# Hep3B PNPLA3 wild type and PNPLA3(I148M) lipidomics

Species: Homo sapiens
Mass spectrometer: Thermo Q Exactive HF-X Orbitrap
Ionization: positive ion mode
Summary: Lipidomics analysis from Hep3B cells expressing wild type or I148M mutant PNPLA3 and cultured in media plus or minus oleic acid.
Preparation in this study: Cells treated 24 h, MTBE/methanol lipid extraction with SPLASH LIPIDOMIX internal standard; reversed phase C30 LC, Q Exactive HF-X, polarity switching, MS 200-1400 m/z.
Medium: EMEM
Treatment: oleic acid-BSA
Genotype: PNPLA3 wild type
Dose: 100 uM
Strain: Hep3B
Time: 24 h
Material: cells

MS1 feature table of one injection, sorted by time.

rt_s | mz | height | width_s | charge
1166 | 533.4560 | 7.2e5 | 14 | -
1166 | 204.0976 | 7.2e5 | 48 | -
1166 | 743.6772 | 6.8e5 | 14 | -
1166 | 623.5020 | 6.5e5 | 6 | -
1166 | 758.5682 | 6.0e5 | 19 | -
1167 | 1485.0511 | 8.8e5 | 9 | 1
1167 | 527.4341 | 6.7e5 | 12 | -
1168 | 797.7410 | 2.5e6 | 4 | -
1168 | 912.6534 | 6.6e5 | 5 | -
1168 | 958.7854 | 6.2e5 | 4 | -
1169 | 1565.4115 | 2.1e6 | 5 | 1
1169 | 1022.8170 | 1.5e6 | 4 | 1
1169 | 853.6675 | 1.5e6 | 8 | -
1169 | 1002.8115 | 1.3e6 | 5 | 1
1169 | 913.7249 | 1.0e6 | 9 | -
1169 | 1548.3862 | 1.0e6 | 6 | 1
1170 | 951.7403 | 4.7e6 | 6 | 1
1170 | 996.8003 | 3.3e6 | 5 | 1
1170 | 369.3512 | 2.7e6 | 9 | 1
1170 | 967.7138 | 2.1e6 | 6 | 1
1170 | 975.8085 | 1.9e6 | 11 | -
1170 | 887.7082 | 9.8e5 | 5 | 1
1171 | 837.6932 | 4.6e6 | 9 | 1
1171 | 888.7624 | 3.2e6 | 9 | 1
1171 | 516.5134 | 1.4e6 | 5 | 1
1171 | 931.9145 | 1.2e6 | 4 | 1
1171 | 682.6140 | 1.2e6 | 4 | -
1171 | 879.6836 | 8.4e5 | 6 | -
1172 | 1421.0202 | 7.1e6 | 11 | 1
1172 | 968.9163 | 2.3e6 | 6 | 1
1172 | 969.8355 | 1.9e6 | 19 | -
1172 | 863.7090 | 1.8e6 | 7 | 1
1172 | 862.7468 | 1.6e6 | 18 | -
1172 | 882.8091 | 1.3e6 | 7 | 1
1172 | 914.7782 | 7.3e5 | 10 | -
1173 | 1395.0065 | 2.3e6 | 10 | 1
1173 | 970.7862 | 2.0e6 | 5 | 1
1173 | 951.8829 | 1.7e6 | 5 | 1
1173 | 977.7551 | 1.6e6 | 5 | 1
1173 | 1451.9889 | 1.5e6 | 9 | 1
1173 | 759.6729 | 1.3e6 | 21 | -
1173 | 1403.9942 | 1.3e6 | 8 | 1
1173 | 383.3305 | 1.2e6 | 5 | -
1173 | 1005.8554 | 6.0e5 | 20 | -
1174 | 1430.0091 | 3.2e6 | 9 | 1
1174 | 813.6842 | 1.3e6 | 19 | -
1174 | 1425.9728 | 7.2e5 | 11 | 1
1174 | 546.2844 | 6.1e5 | 11 | -
1174 | 951.8042 | 4.4e6 | 6 | -
1174 | 912.8018 | 1.4e6 | 4 | 1
1174 | 970.8385 | 1.3e6 | 18 | -
1174 | 1250.1368 | 1.2e6 | 4 | 1
1174 | 1268.1615 | 1.0e6 | 4 | -
1174 | 996.8549 | 6.2e5 | 6 | -
1174 | 903.8188 | 5.9e5 | 11 | -
1175 | 891.6832 | 5.7e6 | 6 | 1
1175 | 926.7805 | 5.3e6 | 5 | 1
1175 | 1755.4502 | 1.1e6 | 4 | -
1175 | 747.6634 | 9.5e5 | 33 | -
1175 | 400.3203 | 6.8e5 | 13 | -
1175 | 1780.4605 | 6.7e5 | 4 | -
1175 | 217.6846 | 6.1e5 | 4 | -
1175 | 864.7577 | 5.9e5 | 10 | -
1176 | 917.6981 | 5.7e6 | 5 | 1
1176 | 952.7962 | 5.2e6 | 5 | 1
1176 | 1749.4906 | 2.2e6 | 4 | 1
1176 | 571.4718 | 2.0e6 | 4 | 1
1176 | 1723.4763 | 1.7e6 | 4 | 1
1176 | 879.7412 | 1.6e6 | 4 | -
1176 | 938.8160 | 1.2e6 | 4 | 1
1176 | 615.4860 | 9.1e5 | 4 | -
1176 | 452.3940 | 8.2e5 | 19 | -
1177 | 1456.0252 | 2.9e6 | 8 | 1
1177 | 943.7149 | 2.5e6 | 4 | 1
1177 | 1775.5081 | 2.2e6 | 4 | 1
1177 | 597.4877 | 2.1e6 | 5 | 1
1177 | 904.6757 | 1.5e6 | 3 | -
1177 | 625.5182 | 1.3e6 | 8 | -
1177 | 1478.0070 | 1.2e6 | 6 | 1
1177 | 905.6907 | 1.0e6 | 4 | -
1177 | 863.2880 | 9.6e5 | 4 | -
1177 | 224.1882 | 7.8e5 | 4 | -
1177 | 850.7449 | 7.5e5 | 5 | -
1178 | 998.8164 | 7.7e6 | 6 | 1
1178 | 927.7400 | 5.4e6 | 5 | 1
1178 | 658.5954 | 1.6e6 | 39 | -
1178 | 419.3151 | 1.2e6 | 104 | -
1178 | 978.8123 | 1.2e6 | 8 | -
1178 | 716.5513 | 7.1e5 | 10 | -
1179 | 1725.4882 | 5.9e6 | 5 | -
1179 | 1699.4737 | 4.7e6 | 5 | 1
1179 | 1673.4574 | 3.7e6 | 4 | 1
1179 | 827.6578 | 2.7e6 | 9 | -
1179 | 1752.5079 | 1.9e6 | 5 | -
1179 | 1647.4434 | 1.5e6 | 4 | 1
1179 | 512.4155 | 1.2e6 | 236 | -
1180 | 665.5976 | 4.4e6 | 114 | -
1180 | 968.8812 | 1.3e6 | 6 | -
1181 | 876.7625 | 7.7e6 | 13 | 1
1181 | 841.6671 | 6.7e6 | 9 | 1
1181 | 1628.3934 | 6.4e6 | 7 | -
1181 | 815.6514 | 3.9e6 | 6 | 1
1181 | 821.8141 | 3.7e6 | 5 | -
1181 | 851.7531 | 2.3e6 | 8 | -
1181 | 205.1806 | 2.1e6 | 12 | -
1181 | 205.4318 | 1.5e6 | 11 | -
1181 | 496.4221 | 1.4e6 | 8 | -
1181 | 205.4365 | 1.4e6 | 6 | -
1181 | 1644.3662 | 1.2e6 | 6 | -
1182 | 1602.3791 | 6.3e6 | 7 | 1
1182 | 813.9107 | 2.9e6 | 8 | -
1182 | 520.5086 | 2.9e6 | 5 | -
1182 | 205.1860 | 2.2e6 | 12 | -
1182 | 828.6687 | 1.8e6 | 6 | -
1182 | 821.1643 | 1.7e6 | 6 | -
1182 | 700.6061 | 1.6e6 | 44 | -
1182 | 1545.3942 | 5.8e6 | 5 | 1
1182 | 803.7110 | 2.2e6 | 6 | -
1182 | 801.3135 | 1.9e6 | 5 | -
1182 | 788.2122 | 1.7e6 | 6 | -
1182 | 814.8967 | 1.6e6 | 7 | -
1182 | 211.6900 | 1.6e6 | 14 | -
1183 | 794.7905 | 3.7e6 | 5 | -
1183 | 214.4544 | 3.6e6 | 14 | -
1183 | 1576.3663 | 2.8e6 | 5 | 1
1183 | 211.6845 | 1.6e6 | 14 | -
1183 | 840.5890 | 1.3e6 | 17 | -
1184 | 1629.4016 | 6.7e6 | 8 | 1
1184 | 551.4965 | 5.3e6 | 8 | -
1184 | 1654.4121 | 4.9e6 | 12 | 1
1184 | 773.6625 | 2.8e6 | 5 | -
1184 | 699.6028 | 2.8e6 | 152 | -
1184 | 829.7264 | 2.6e6 | 7 | 1
1184 | 839.5967 | 2.5e6 | 16 | -
1184 | 854.0017 | 2.3e6 | 16 | -
1184 | 846.5511 | 1.4e6 | 6 | -
1184 | 211.9355 | 1.4e6 | 9 | -
1184 | 384.3254 | 1.4e6 | 26 | -
1185 | 902.7793 | 7.4e6 | 13 | 1
1185 | 868.6855 | 3.4e6 | 13 | 1
1185 | 888.7976 | 2.8e6 | 10 | -
1185 | 211.9404 | 1.4e6 | 9 | -
1186 | 1725.4905 | 6.5e6 | 7 | 1
1186 | 927.7396 | 5.7e6 | 5 | 1
1186 | 1680.4291 | 2.9e6 | 12 | -
1186 | 1682.4370 | 2.6e6 | 8 | -
1186 | 623.5024 | 2.4e6 | 5 | -
1186 | 438.3781 | 9.2e5 | 8 | -
1187 | 1751.5049 | 7.8e6 | 5 | 1
1187 | 1700.4777 | 4.6e6 | 7 | -
1187 | 1777.5208 | 3.6e6 | 5 | 1
1187 | 952.7999 | 1.9e6 | 6 | -
1188 | 901.7253 | 5.1e6 | 5 | 1
1188 | 1706.4458 | 2.5e6 | 8 | 1
1188 | 719.6487 | 1.4e6 | 25 | -
1188 | 703.6542 | 1.3e6 | 33 | -
1189 | 867.6830 | 6.4e6 | 16 | -
1189 | 1681.4322 | 4.0e6 | 9 | -
1189 | 1251.1385 | 3.1e6 | 5 | -
1189 | 1250.1360 | 2.2e6 | 8 | -
1189 | 570.4572 | 2.1e6 | 342 | -
1189 | 1462.0556 | 1.6e6 | 6 | -
1189 | 584.4723 | 1.3e6 | 19 | -
1189 | 680.4798 | 9.6e5 | 9 | -
1189 | 746.5625 | 9.3e5 | 5 | -
1190 | 1267.1589 | 2.6e6 | 6 | 1
1190 | 889.8027 | 1.5e6 | 6 | -
1190 | 1637.4566 | 1.9e6 | 12 | 1
1190 | 843.6709 | 8.9e5 | 6 | -
1191 | 876.7716 | 4.9e6 | 7 | -
1191 | 339.2890 | 1.5e6 | 20 | -
1191 | 947.8444 | 1.1e6 | 6 | -
1191 | 282.2788 | 1.0e6 | 5 | -
1191 | 217.1043 | 8.2e5 | 6 | -
1192 | 551.5026 | 4.3e6 | 5 | 1
1192 | 724.6035 | 2.0e6 | 17 | -
1192 | 725.6879 | 1.3e6 | 6 | -
1193 | 893.6985 | 4.9e6 | 9 | 1
1193 | 929.7980 | 3.2e6 | 11 | 1
1193 | 1729.5120 | 2.9e6 | 13 | -
1193 | 865.2811 | 1.8e6 | 8 | -
1193 | 880.3555 | 1.7e6 | 5 | -
1193 | 920.8258 | 1.4e6 | 4 | -
1193 | 866.2711 | 1.3e6 | 5 | -
1193 | 1733.4645 | 1.3e6 | 6 | -
1193 | 702.5362 | 1.1e6 | 7 | -
1193 | 881.3719 | 1.1e6 | 5 | -
1193 | 352.2457 | 8.7e5 | 6 | -
1194 | 888.7619 | 3.7e6 | 4 | 1
1194 | 504.0401 | 8.3e5 | 6 | -
1195 | 954.8111 | 3.8e6 | 6 | 1
1195 | 1753.5196 | 3.8e6 | 8 | 1
1195 | 920.7182 | 2.8e6 | 5 | -
1195 | 881.7569 | 1.8e6 | 7 | 1
1195 | 1756.5312 | 1.7e6 | 4 | -
1195 | 890.9607 | 1.7e6 | 4 | -
1195 | 627.5344 | 1.5e6 | 4 | -
1195 | 701.6543 | 1.2e6 | 15 | -
1195 | 419.3152 | 8.8e5 | 8 | -
1196 | 1476.0705 | 7.8e6 | 13 | -
